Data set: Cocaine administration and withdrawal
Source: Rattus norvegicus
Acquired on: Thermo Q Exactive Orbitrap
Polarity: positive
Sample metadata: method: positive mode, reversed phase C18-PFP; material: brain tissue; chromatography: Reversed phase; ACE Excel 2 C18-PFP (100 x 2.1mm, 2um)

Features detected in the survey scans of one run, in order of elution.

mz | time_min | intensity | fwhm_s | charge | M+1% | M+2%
277.2 | 2.56 | 3.6e4 | 4 | - | - | -
612.1 | 2.56 | 3.0e4 | 4 | - | - | -
536.1 | 2.57 | 1.1e5 | 4 | - | - | -
364.8 | 2.57 | 1.0e5 | 2 | - | - | -
361.2 | 2.57 | 1.0e5 | 2 | - | - | -
648.0 | 2.57 | 9.5e4 | 3 | - | - | -
630.8 | 2.57 | 8.3e4 | 2 | 1 | 36 | -
448.3 | 2.57 | 7.9e4 | 2 | - | - | -
442.4 | 2.57 | 6.7e4 | 3 | 1 | 31 | -
609.4 | 2.57 | 6.2e4 | 2 | - | - | -
381.2 | 2.57 | 6.0e4 | 2 | 1 | 41 | -
433.0 | 2.57 | 5.7e4 | 3 | - | - | -
516.8 | 2.57 | 5.7e4 | 3 | 1 | 34 | -
449.2 | 2.57 | 5.6e4 | 2 | 1 | 38 | -
840.5 | 2.57 | 5.5e4 | 3 | 1 | 17 | 23
152.2 | 2.57 | 4.5e4 | 13 | - | - | -
581.0 | 2.57 | 4.4e4 | 3 | - | - | -
362.3 | 2.57 | 4.2e4 | 2 | - | - | -
452.4 | 2.57 | 3.7e4 | 5 | - | - | -
481.4 | 2.57 | 3.6e4 | 2 | - | - | -
389.2 | 2.57 | 3.5e4 | 4 | - | - | -
587.9 | 2.57 | 3.5e4 | 4 | - | - | -
285.1 | 2.57 | 3.4e4 | 4 | - | - | -
286.1 | 2.57 | 3.4e4 | 3 | - | - | -
543.0 | 2.57 | 3.4e4 | 4 | - | - | -
519.5 | 2.57 | 3.3e4 | 5 | - | - | -
688.1 | 2.57 | 3.2e4 | 3 | - | - | -
280.4 | 2.57 | 3.1e4 | 4 | - | - | -
556.5 | 2.57 | 3.1e4 | 7 | - | - | -
715.5 | 2.57 | 3.1e4 | 6 | - | - | -
299.2 | 2.57 | 3.1e4 | 4 | - | - | -
374.9 | 2.58 | 1.4e5 | 1 | - | - | -
167.2 | 2.58 | 1.3e5 | 3 | - | - | -
151.2 | 2.58 | 1.3e5 | 10 | - | - | -
574.8 | 2.58 | 1.2e5 | 2 | 1 | 49 | -
577.0 | 2.58 | 1.0e5 | 3 | 1 | 35 | -
376.0 | 2.58 | 7.2e4 | 2 | - | - | -
390.1 | 2.58 | 6.6e4 | 3 | - | - | -
351.4 | 2.58 | 5.6e4 | 4 | - | - | -
585.1 | 2.58 | 5.4e4 | 3 | - | - | -
